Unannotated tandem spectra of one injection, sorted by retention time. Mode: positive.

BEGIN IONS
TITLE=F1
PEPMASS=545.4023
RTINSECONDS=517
545.4043 100
END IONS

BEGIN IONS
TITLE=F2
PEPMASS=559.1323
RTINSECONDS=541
559.1317 100
225.0429 6
END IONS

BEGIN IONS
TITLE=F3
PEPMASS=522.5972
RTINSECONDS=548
522.5983 100
137.0592 4
END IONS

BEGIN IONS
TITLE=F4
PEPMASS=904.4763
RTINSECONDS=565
904.4773 47
805.5496 6
604.5364 12
603.5273 13
307.9785 5
306.9776 6
305.9825 100
250.0480 7
221.1173 5
184.0722 5
104.1065 5
END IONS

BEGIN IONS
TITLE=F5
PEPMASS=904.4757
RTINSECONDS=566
904.4781 47
902.4795 4
804.5593 4
603.5244 17
307.9787 8
306.9803 16
305.9801 100
303.9893 5
289.9833 4
184.0745 6
104.1099 5
END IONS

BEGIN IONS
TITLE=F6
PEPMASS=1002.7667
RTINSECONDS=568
805.5577 19
804.5512 62
746.4866 11
745.4860 20
622.4890 10
621.4841 16
601.5118 14
600.5109 25
599.5001 63
426.2409 11
308.2935 11
307.2831 26
306.2805 100
146.9804 12
END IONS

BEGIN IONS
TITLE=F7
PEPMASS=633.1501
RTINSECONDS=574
633.1505 100
359.0661 2
358.0706 3
357.0705 6
356.0685 3
355.0719 5
299.0660 2
287.0146 2
266.9960 2
225.0594 3
224.0632 2
223.0657 3
184.0753 2
149.0451 2
END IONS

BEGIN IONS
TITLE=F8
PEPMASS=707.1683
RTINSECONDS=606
707.1683 100
704.4129 5
431.0894 4
373.1042 4
361.0314 4
357.0732 5
355.0696 7
301.0621 5
285.0101 4
225.0537 4
224.0617 4
223.0640 7
185.0757 8
184.0734 39
END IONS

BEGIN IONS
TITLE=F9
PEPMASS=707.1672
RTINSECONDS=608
707.1687 61
705.4929 8
705.4341 5
449.2084 6
357.0683 6
185.0799 5
184.0729 100
END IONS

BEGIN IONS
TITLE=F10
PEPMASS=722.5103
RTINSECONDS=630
720.4717 9
719.4656 20
685.4308 6
625.5159 8
623.4889 9
622.4861 22
621.4857 58
600.5060 24
599.4993 36
579.5167 9
578.5220 26
307.2831 21
306.2790 100
120.9658 18
END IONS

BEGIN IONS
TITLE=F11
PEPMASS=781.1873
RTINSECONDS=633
781.1853 40
461.2060 5
373.1027 2
359.0290 2
358.0695 2
357.0710 5
356.0716 4
355.0706 4
299.0611 3
281.0564 2
223.0616 3
185.0777 6
184.0735 100
86.0969 2
END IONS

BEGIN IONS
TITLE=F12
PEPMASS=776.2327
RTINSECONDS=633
429.0886 27
372.1031 12
371.0996 33
359.0302 26
357.0693 17
356.0691 33
355.0700 100
341.0171 13
299.0636 25
285.0110 19
281.0522 16
266.9997 14
223.0635 26
184.0736 20
END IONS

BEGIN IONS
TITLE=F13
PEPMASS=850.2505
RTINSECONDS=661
445.1176 10
429.0872 26
372.1042 13
371.0989 28
359.0289 27
358.0668 8
357.0677 14
356.0698 40
355.0707 100
341.0169 11
299.0630 30
285.0089 12
281.0506 14
223.0638 13
END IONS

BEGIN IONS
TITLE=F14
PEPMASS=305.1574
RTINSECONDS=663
305.1567 100
303.1402 30
121.0265 5
END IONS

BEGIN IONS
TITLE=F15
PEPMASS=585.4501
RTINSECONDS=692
585.4493 100
583.4239 2
583.2801 2
530.3889 3
529.3836 4
333.1683 2
311.1442 2
271.1140 2
237.1115 3
211.0986 4
197.0789 2
193.0832 2
181.0865 3
123.0441 3
END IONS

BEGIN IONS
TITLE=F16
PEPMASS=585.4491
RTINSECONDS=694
585.4502 100
583.4760 6
583.2959 4
582.3633 4
530.3876 5
529.3850 9
341.1540 4
329.1574 4
251.1295 3
237.1083 4
223.0935 5
209.0768 7
181.0820 4
123.0417 5
END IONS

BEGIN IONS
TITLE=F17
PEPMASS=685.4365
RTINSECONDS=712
685.4360 100
END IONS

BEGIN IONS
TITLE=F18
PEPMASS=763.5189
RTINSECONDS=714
458.2374 16
457.2346 54
440.2070 4
439.2226 4
381.1846 4
337.2785 9
237.1124 4
195.0024 7
182.0583 4
120.9669 10
102.0732 10
101.0704 100
100.1132 5
END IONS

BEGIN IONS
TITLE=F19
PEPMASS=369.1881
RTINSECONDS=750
369.1900 99
367.1673 57
301.1689 43
293.1353 79
237.1107 71
235.1285 49
223.0949 62
209.0771 48
197.0769 100
183.0613 66
181.0833 59
179.1043 54
137.0586 57
123.0430 71
END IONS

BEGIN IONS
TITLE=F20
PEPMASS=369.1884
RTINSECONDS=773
367.1734 98
311.1518 38
309.1276 35
239.0903 41
223.0956 84
221.1128 43
209.0795 48
183.0663 48
181.0815 88
179.1029 64
179.0631 37
177.0872 42
163.0717 36
123.0414 100
END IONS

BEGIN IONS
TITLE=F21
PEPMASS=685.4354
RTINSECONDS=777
685.4382 100
683.4333 14
683.3587 6
365.2278 5
339.1411 10
329.1565 5
265.1003 7
237.1057 6
235.1312 7
226.9504 6
193.0859 10
181.0847 7
138.0661 6
123.0422 7
END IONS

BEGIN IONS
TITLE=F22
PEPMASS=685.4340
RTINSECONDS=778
685.4382 100
683.4312 8
683.3453 6
329.1635 6
323.1624 4
295.1560 5
285.1296 4
253.1083 6
211.0896 5
209.0821 4
181.0845 5
137.0543 4
123.0412 7
103.0118 5
END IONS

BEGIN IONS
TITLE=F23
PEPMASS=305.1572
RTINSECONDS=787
305.1569 100
303.1426 16
302.3029 2
212.2363 2
167.9936 8
91.0550 3
END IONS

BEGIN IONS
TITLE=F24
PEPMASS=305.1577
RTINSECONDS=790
305.1562 100
303.3055 10
303.1432 9
212.2372 23
167.9951 19
91.0550 17
END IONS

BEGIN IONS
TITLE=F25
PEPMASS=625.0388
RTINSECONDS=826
623.0312 17
622.0284 100
558.0160 4
541.0088 2
540.0055 12
477.9888 4
475.9932 2
455.9875 2
415.9734 1
413.9772 1
393.9703 2
331.9541 1
END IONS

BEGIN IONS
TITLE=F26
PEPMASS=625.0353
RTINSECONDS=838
623.0317 18
622.0287 100
558.0178 4
541.0081 2
540.0060 12
477.9893 4
475.9951 2
455.9883 2
415.9723 2
413.9781 1
393.9712 2
351.9611 1
331.9536 1
END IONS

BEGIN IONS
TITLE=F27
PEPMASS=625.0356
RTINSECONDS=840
623.0319 17
622.0287 100
558.0170 4
541.0086 1
540.0065 11
477.9897 4
475.9939 3
455.9872 2
415.9731 2
413.9764 2
393.9713 3
331.9541 1
END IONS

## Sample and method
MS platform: maXis
Sample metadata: a blank or control run
Extract: ethanol
Method: C18 RP-UPLC, Bruker maXis Impact QTOF
Material: food
Project: ONR - Human Diet - QTOF
